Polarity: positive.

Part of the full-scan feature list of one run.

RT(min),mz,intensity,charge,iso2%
17.49,704.692,7.0e1,-,-
17.49,734.762,5.6e1,-,-
17.49,703.681,4.7e1,-,-
17.49,559.495,4.1e1,-,-
17.49,686.447,3.7e1,-,-
17.49,906.832,3.0e1,-,-
17.49,758.738,2.9e1,-,-
17.49,355.283,2.8e1,-,-
17.50,714.680,5.5e1,-,-
17.50,720.714,4.7e1,-,-
17.50,653.671,4.5e1,-,-
17.50,470.475,2.7e1,-,-
17.50,500.521,2.6e1,-,-
17.50,313.237,2.4e1,-,-
17.50,456.455,1.9e1,-,-
17.50,629.578,6.4e1,-,-
17.50,413.268,5.3e1,-,-
17.50,671.621,4.8e1,-,-
17.50,665.681,4.5e1,-,-
17.50,679.605,3.3e1,-,-
17.50,742.712,2.5e1,-,-
17.50,149.931,2.1e1,-,-
17.50,619.423,1.8e1,-,-
17.50,567.881,1.4e1,-,-
17.51,539.534,5.7e1,-,-
17.51,484.480,4.8e1,-,-
17.51,686.431,4.2e1,-,-
17.51,542.565,4.1e1,-,-
17.51,537.913,3.8e1,-,-
17.51,103.960,2.6e1,-,-
17.52,684.629,6.2e1,-,-
17.52,675.659,5.4e1,-,-
17.52,673.629,5.1e1,-,-
17.52,584.616,4.3e1,-,-
17.52,746.736,4.2e1,-,-
17.52,763.527,2.8e1,-,-
17.52,796.755,2.2e1,-,-
17.52,341.270,1.8e1,-,-
17.53,661.627,6.8e1,-,-
17.53,575.531,5.5e1,-,-
17.53,570.592,5.2e1,-,-
17.53,530.458,3.3e1,-,-
17.53,497.482,3.1e1,-,-
17.53,495.470,2.6e1,-,-
17.53,147.933,1.9e1,-,-
17.53,217.105,1.8e1,-,-
17.53,462.847,1.7e1,-,-
17.54,659.615,6.6e1,-,-
17.54,508.480,5.9e1,-,-
17.54,679.700,5.2e1,-,-
17.54,712.675,4.1e1,-,-
17.54,557.460,3.9e1,-,-
17.54,542.549,3.6e1,-,-
17.54,483.472,2.1e1,-,-
17.54,503.424,1.9e1,-,-
17.54,741.665,1.8e1,-,-
17.54,485.497,1.6e1,-,-
17.55,645.610,6.6e1,-,-
17.55,601.535,6.1e1,-,-
17.55,537.512,6.0e1,-,-
17.55,627.573,5.5e1,-,-
17.55,689.662,4.5e1,-,-
17.55,556.579,4.4e1,-,-
17.55,687.649,4.2e1,-,-
17.55,146.979,3.5e1,-,-
17.55,722.755,3.0e1,-,-
17.55,809.855,3.0e1,-,-
17.55,425.368,2.7e1,-,-
17.55,543.463,2.7e1,-,-
17.55,512.517,6.8e1,-,-
17.55,520.484,6.8e1,-,-
17.55,558.496,6.0e1,-,-
17.55,518.469,4.8e1,-,-
17.55,573.513,4.5e1,-,-
17.55,756.737,3.0e1,-,-
17.56,705.686,5.3e1,-,-
17.56,413.272,5.0e1,-,-
17.56,654.594,4.7e1,-,-
17.56,186.146,3.0e1,-,-
17.56,447.908,1.9e1,-,-
17.57,574.528,6.9e1,-,-
17.57,534.488,6.6e1,-,-
17.57,586.523,6.1e1,-,-
17.57,464.421,2.8e1,-,-
17.57,713.665,2.1e1,-,-
17.58,614.559,6.0e1,-,-
17.58,521.473,4.4e1,-,-
17.58,528.546,4.2e1,-,-
17.58,466.437,3.7e1,-,-
17.58,530.839,2.9e1,-,-
17.59,599.515,4.3e1,-,-
17.59,535.482,4.2e1,-,-
17.59,485.366,1.9e1,-,-
17.60,692.680,6.4e1,-,-
17.60,525.512,4.9e1,-,-
17.60,639.556,4.5e1,-,-
17.60,341.266,1.7e1,-,-
17.61,641.585,5.6e1,-,-
17.61,663.649,5.4e1,-,-
17.61,675.661,5.1e1,-,-
17.61,102.127,6.2e1,-,-
17.61,506.460,4.5e1,-,-
17.61,401.943,3.7e1,-,-
17.61,326.876,3.2e1,-,-
17.61,733.614,2.3e1,-,-
17.61,431.913,1.9e1,-,-
17.61,583.873,1.8e1,-,-
17.61,1045.761,1.3e1,-,-
17.62,510.494,6.2e1,-,-
17.62,146.983,5.8e1,-,-
17.62,496.484,4.3e1,-,-
17.62,717.687,3.4e1,-,-
17.62,1278.690,2.5e1,-,-
17.62,481.462,1.7e1,-,-
17.63,469.099,5.8e1,-,-
17.63,740.668,2.3e1,-,-
17.64,637.630,6.9e1,-,-
17.64,539.526,4.6e1,-,-
17.64,703.864,3.1e1,-,-
17.64,570.479,3.0e1,-,-
17.65,870.781,5.6e1,-,-
17.65,643.578,4.8e1,-,-
17.65,945.840,3.8e1,-,-
17.65,746.719,2.6e1,-,-
17.66,741.874,5.3e1,-,-
17.66,733.723,2.7e1,-,-
17.66,1178.769,6.4e1,-,-
17.66,938.761,4.6e1,-,-
17.66,1382.749,3.8e1,-,-
17.66,1074.744,3.7e1,-,-
17.66,1006.752,3.7e1,-,-
17.66,839.830,3.3e1,-,-
17.66,1654.673,2.0e1,-,-
17.66,227.949,1.9e1,-,-
17.67,680.681,6.8e1,-,-
17.67,1246.749,6.2e1,-,-
17.67,877.841,4.2e1,-,-
17.67,1142.732,4.1e1,-,-
17.67,431.926,2.9e1,-,-
17.67,529.435,2.4e1,-,-
17.67,447.915,2.2e1,-,-
17.67,872.794,1.9e1,-,-
17.67,923.809,1.7e1,-,-
17.67,1127.771,1.5e1,-,-
17.68,587.518,5.5e1,-,-
17.68,712.654,4.5e1,-,-
17.68,512.506,4.4e1,-,-
17.68,1314.751,4.3e1,-,-
17.68,520.478,3.9e1,-,-
17.68,541.550,3.4e1,-,-
17.68,666.828,3.4e1,-,-
17.68,1081.829,3.3e1,-,-
17.68,854.801,2.4e1,-,-
17.68,1518.725,2.2e1,-,-
17.69,673.884,5.2e1,-,-
17.69,802.783,5.2e1,-,-
17.69,605.895,4.9e1,-,-
17.69,535.491,4.1e1,-,-
17.69,569.482,2.5e1,-,-
17.69,399.306,1.6e1,-,-
17.70,645.612,5.4e1,-,-
17.70,691.685,5.3e1,-,-
17.70,703.672,3.6e1,-,-
17.70,1149.790,2.9e1,-,-
17.70,513.526,2.9e1,-,-
17.71,586.521,7.1e1,-,-
17.71,651.647,6.5e1,-,-
17.71,809.854,5.9e1,-,-
17.71,655.586,5.0e1,-,-
17.71,612.544,4.2e1,-,-
17.71,877.829,3.7e1,-,-
17.71,1414.673,2.8e1,-,-
17.71,517.452,2.5e1,-,-
17.72,702.682,6.0e1,-,-
17.72,573.504,5.3e1,-,-
17.72,511.501,3.5e1,-,-
17.72,1210.717,2.4e1,-,-
17.72,599.520,5.6e1,-,-
17.72,684.642,5.5e1,-,-
17.72,694.713,5.5e1,-,-
17.72,572.500,5.1e1,-,-
17.72,523.489,4.8e1,-,-
17.72,699.641,3.8e1,-,-
17.72,535.499,3.7e1,-,-
17.72,839.842,3.0e1,-,-
17.72,694.471,2.6e1,-,-
17.72,876.790,1.8e1,-,-
17.72,341.277,1.4e1,-,-
17.73,698.652,5.4e1,-,-
17.73,726.684,4.4e1,-,-
17.73,480.452,3.4e1,-,-
17.73,530.839,2.9e1,-,-
17.73,653.561,2.8e1,-,-
17.73,456.462,1.9e1,-,-
17.74,659.614,5.8e1,-,-
17.74,528.534,4.1e1,-,-
17.74,742.715,4.0e1,-,-
17.74,533.469,3.9e1,-,-
17.74,545.481,3.8e1,-,-
17.74,758.744,2.5e1,-,-
